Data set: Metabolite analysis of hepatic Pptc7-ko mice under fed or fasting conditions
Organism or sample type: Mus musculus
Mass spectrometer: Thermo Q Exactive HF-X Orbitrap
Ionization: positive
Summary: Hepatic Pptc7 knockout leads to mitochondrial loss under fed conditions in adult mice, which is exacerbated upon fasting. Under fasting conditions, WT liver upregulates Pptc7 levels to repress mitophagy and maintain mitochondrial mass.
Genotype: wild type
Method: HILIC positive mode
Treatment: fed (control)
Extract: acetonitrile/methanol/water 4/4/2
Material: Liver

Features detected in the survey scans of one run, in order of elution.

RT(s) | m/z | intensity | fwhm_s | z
721 | 237.8912 | 1.7e6 | 9 | -
721 | 238.9129 | 1.6e6 | 8 | 1
721 | 724.8012 | 1.5e6 | 6 | 1
721 | 140.9362 | 1.2e6 | 9 | -
721 | 434.8663 | 7.1e5 | 7 | -
721 | 433.8451 | 6.3e5 | 8 | 1
721 | 122.9245 | 6.1e5 | 10 | -
721 | 666.7587 | 6.0e5 | 6 | -
721 | 472.8034 | 5.4e5 | 6 | -
721 | 486.8369 | 5.2e5 | 7 | -
721 | 386.8163 | 5.1e5 | 8 | -
721 | 220.9011 | 4.5e5 | 8 | -
721 | 239.8894 | 4.4e5 | 9 | -
721 | 114.8928 | 3.9e5 | 12 | -
721 | 310.8494 | 3.5e5 | 13 | -
721 | 136.5482 | 3.5e5 | 4 | -
721 | 668.7586 | 3.4e5 | 6 | -
721 | 166.9505 | 3.4e5 | 10 | -
721 | 312.8265 | 3.2e5 | 9 | -
721 | 96.9281 | 1.5e6 | 5 | -
721 | 192.9063 | 3.7e5 | 9 | -
721 | 137.3334 | 3.5e5 | 4 | -
722 | 112.8959 | 1.1e6 | 12 | -
722 | 336.8718 | 3.5e5 | 9 | -
722 | 337.8659 | 3.3e5 | 8 | -
722 | 806.8039 | 7.0e5 | 5 | -
722 | 650.7849 | 5.8e5 | 5 | -
722 | 392.9057 | 5.0e5 | 9 | -
722 | 748.7629 | 4.5e5 | 4 | -
722 | 516.8703 | 4.2e5 | 6 | -
722 | 294.9291 | 4.1e5 | 12 | -
722 | 808.8031 | 3.2e5 | 5 | -
722 | 904.7805 | 3.2e5 | 5 | -
722 | 614.8489 | 3.1e5 | 5 | -
722 | 652.7844 | 3.1e5 | 5 | -
723 | 708.8273 | 1.3e6 | 6 | 1
723 | 105.0426 | 1.0e6 | 4 | -
723 | 552.8083 | 5.7e5 | 5 | -
724 | 594.8765 | 3.5e6 | 4 | 1
724 | 702.4119 | 2.0e6 | 15 | -
724 | 356.8548 | 1.6e6 | 5 | 1
724 | 692.8533 | 1.1e6 | 4 | 1
724 | 454.8313 | 7.2e5 | 6 | -
724 | 319.8940 | 7.1e5 | 6 | 1
724 | 790.8295 | 6.0e5 | 4 | -
724 | 320.9150 | 5.9e5 | 7 | -
724 | 294.8546 | 4.2e5 | 6 | -
724 | 470.8631 | 3.9e5 | 5 | -
724 | 456.8295 | 3.7e5 | 4 | -
724 | 566.7965 | 3.4e5 | 4 | -
724 | 302.9043 | 3.4e5 | 6 | -
724 | 515.8500 | 3.4e5 | 3 | -
724 | 664.7726 | 3.3e5 | 4 | -
724 | 418.8925 | 3.3e5 | 6 | -
724 | 274.9091 | 2.5e6 | 6 | -
724 | 676.8795 | 1.0e6 | 5 | 1
724 | 580.9015 | 7.5e5 | 6 | -
724 | 438.8576 | 6.5e5 | 5 | -
724 | 276.9074 | 4.8e5 | 7 | -
724 | 536.8347 | 4.8e5 | 3 | -
724 | 774.8563 | 4.3e5 | 5 | -
724 | 392.8315 | 3.8e5 | 4 | -
724 | 634.8108 | 3.8e5 | 5 | -
724 | 417.8714 | 3.8e5 | 5 | -
724 | 121.9695 | 3.1e5 | 3 | -
725 | 196.8776 | 1.4e6 | 7 | -
725 | 758.8825 | 3.9e5 | 5 | -
725 | 579.9062 | 3.6e5 | 6 | -
725 | 214.0836 | 1.3e6 | 5 | 1
726 | 219.9462 | 1.9e6 | 7 | 1
726 | 176.1279 | 5.7e5 | 5 | -
726 | 578.9027 | 2.9e6 | 5 | -
726 | 258.9354 | 2.5e6 | 6 | 1
726 | 340.8808 | 1.7e6 | 6 | -
726 | 660.9055 | 1.3e6 | 4 | 1
726 | 422.8837 | 9.0e5 | 4 | -
726 | 742.9085 | 7.5e5 | 3 | -
726 | 378.0685 | 6.1e5 | 7 | -
726 | 602.8635 | 5.5e5 | 3 | -
726 | 520.8604 | 4.8e5 | 4 | -
726 | 278.8804 | 4.7e5 | 6 | -
726 | 618.8373 | 4.3e5 | 4 | -
726 | 342.8784 | 4.2e5 | 4 | -
726 | 221.9173 | 4.1e5 | 7 | -
726 | 286.9299 | 3.3e5 | 5 | -
726 | 824.9115 | 3.2e5 | 6 | -
727 | 644.9316 | 1.7e6 | 5 | 1
727 | 158.9218 | 1.3e6 | 7 | -
727 | 703.4124 | 7.1e5 | 15 | 1
727 | 303.9203 | 6.3e5 | 6 | -
727 | 504.8868 | 5.8e5 | 5 | -
728 | 324.9069 | 2.6e6 | 6 | 1
728 | 406.9099 | 1.1e6 | 6 | -
728 | 453.1666 | 1.0e6 | 22 | 1
728 | 726.9348 | 7.8e5 | 6 | 1
728 | 586.8895 | 7.0e5 | 4 | -
728 | 201.9335 | 4.7e5 | 7 | -
728 | 668.8925 | 4.5e5 | 4 | -
728 | 808.9378 | 3.4e5 | 8 | -
728 | 628.9578 | 2.2e6 | 7 | 1
728 | 78.9562 | 1.7e6 | 8 | -
728 | 161.9925 | 1.5e6 | 10 | -
728 | 180.9037 | 1.5e6 | 12 | -
728 | 123.9407 | 7.7e5 | 15 | -
728 | 362.0945 | 4.8e5 | 8 | -
728 | 286.9512 | 3.6e5 | 7 | -
729 | 570.9159 | 7.8e5 | 7 | -
729 | 262.9065 | 6.0e5 | 11 | -
729 | 105.0620 | 4.7e5 | 4 | -
729 | 104.9222 | 4.7e5 | 3 | -
729 | 270.9561 | 4.0e5 | 9 | -
729 | 187.1600 | 3.3e5 | 6 | -
730 | 308.9330 | 3.8e6 | 10 | 1
730 | 242.9614 | 3.7e6 | 10 | -
730 | 204.9672 | 3.0e6 | 10 | 1
730 | 694.9868 | 2.3e6 | 8 | -
730 | 390.9358 | 1.8e6 | 10 | 1
730 | 554.9421 | 1.4e6 | 8 | 1
730 | 776.9897 | 1.3e6 | 7 | -
730 | 280.0916 | 1.2e6 | 8 | -
730 | 710.9605 | 1.1e6 | 7 | -
730 | 287.9463 | 9.4e5 | 10 | -
730 | 488.9129 | 7.7e5 | 7 | 1
730 | 792.9632 | 7.5e5 | 7 | 1
730 | 205.9435 | 6.4e5 | 11 | -
730 | 652.9186 | 6.1e5 | 6 | -
730 | 734.9211 | 4.4e5 | 7 | -
730 | 344.9097 | 4.3e5 | 7 | -
730 | 816.9245 | 3.9e5 | 4 | -
730 | 186.8278 | 3.7e5 | 3 | -
730 | 268.7101 | 3.6e5 | 6 | -
730 | 266.9225 | 3.5e5 | 12 | -
730 | 269.2826 | 3.4e5 | 6 | -
730 | 123.0553 | 2.3e6 | 11 | -
730 | 858.9921 | 7.4e5 | 5 | -
730 | 614.9835 | 4.2e5 | 7 | -
730 | 874.9658 | 4.0e5 | 7 | 1
730 | 940.9946 | 3.3e5 | 5 | 1
731 | 107.9670 | 1.0e6 | 4 | -
732 | 472.9391 | 1.5e6 | 8 | -
732 | 613.9872 | 7.0e5 | 8 | -
732 | 695.9901 | 4.5e5 | 8 | -
733 | 374.9620 | 3.6e6 | 7 | 1
733 | 761.0157 | 3.3e6 | 6 | 1
733 | 538.9682 | 2.9e6 | 6 | 1
733 | 456.9650 | 2.6e6 | 7 | 1
733 | 620.9711 | 1.9e6 | 6 | 1
733 | 142.9479 | 1.6e6 | 12 | -
733 | 843.0187 | 1.5e6 | 6 | 1
733 | 702.9738 | 1.3e6 | 6 | 1
733 | 685.4345 | 1.2e6 | 10 | 1
733 | 636.9451 | 1.1e6 | 7 | 1
733 | 254.9824 | 1.0e6 | 7 | -
733 | 925.0218 | 8.0e5 | 5 | 1
733 | 784.9768 | 7.4e5 | 6 | 1
733 | 246.9327 | 7.4e5 | 9 | -
733 | 718.9480 | 7.2e5 | 7 | 1
733 | 270.9772 | 6.7e5 | 8 | -
733 | 532.9805 | 6.0e5 | 8 | 1
733 | 353.9754 | 5.9e5 | 7 | -
733 | 332.1049 | 5.2e5 | 3 | -
733 | 800.9509 | 5.2e5 | 7 | -
733 | 328.9356 | 5.1e5 | 8 | -
733 | 369.9493 | 4.9e5 | 9 | -
733 | 516.9864 | 4.3e5 | 7 | -
733 | 451.9524 | 4.2e5 | 8 | -
733 | 244.9532 | 4.1e5 | 6 | -
733 | 517.9816 | 4.1e5 | 5 | -
733 | 866.9795 | 3.9e5 | 6 | -
733 | 234.0767 | 3.8e5 | 8 | -
733 | 266.0759 | 3.2e5 | 3 | -
733 | 492.9412 | 3.1e5 | 4 | -
733 | 164.9298 | 1.9e6 | 9 | -
733 | 271.9724 | 1.4e6 | 7 | -
733 | 250.1021 | 1.4e6 | 3 | -
733 | 184.0732 | 6.1e5 | 3 | -
733 | 414.1081 | 5.7e5 | 3 | -
733 | 435.9783 | 4.9e5 | 7 | -
733 | 200.0404 | 4.4e5 | 9 | -
733 | 172.9795 | 3.6e5 | 8 | -
733 | 135.0027 | 3.3e5 | 7 | -
734 | 168.0993 | 2.2e6 | 3 | 1
734 | 148.9932 | 7.4e5 | 11 | -
734 | 189.9695 | 8.4e5 | 9 | -
734 | 183.9744 | 8.0e5 | 12 | -
734 | 353.0053 | 6.6e5 | 8 | -
734 | 250.9486 | 5.7e5 | 7 | -
734 | 268.9147 | 3.4e5 | 7 | -
735 | 262.9812 | 3.7e5 | 14 | -
735 | 332.9514 | 3.4e5 | 7 | -
735 | 344.9839 | 5.1e5 | 10 | -
737 | 74.0970 | 3.3e5 | 6 | -
740 | 169.9855 | 3.7e5 | 3 | -
741 | 90.0554 | 3.9e5 | 11 | -
742 | 389.1312 | 5.2e5 | 5 | 1
747 | 90.0918 | 3.2e5 | 11 | -
747 | 223.0743 | 8.7e5 | 9 | 1
748 | 169.9855 | 3.6e5 | 3 | -
749 | 106.0865 | 1.0e6 | 15 | 1
749 | 125.9378 | 7.1e5 | 11 | -
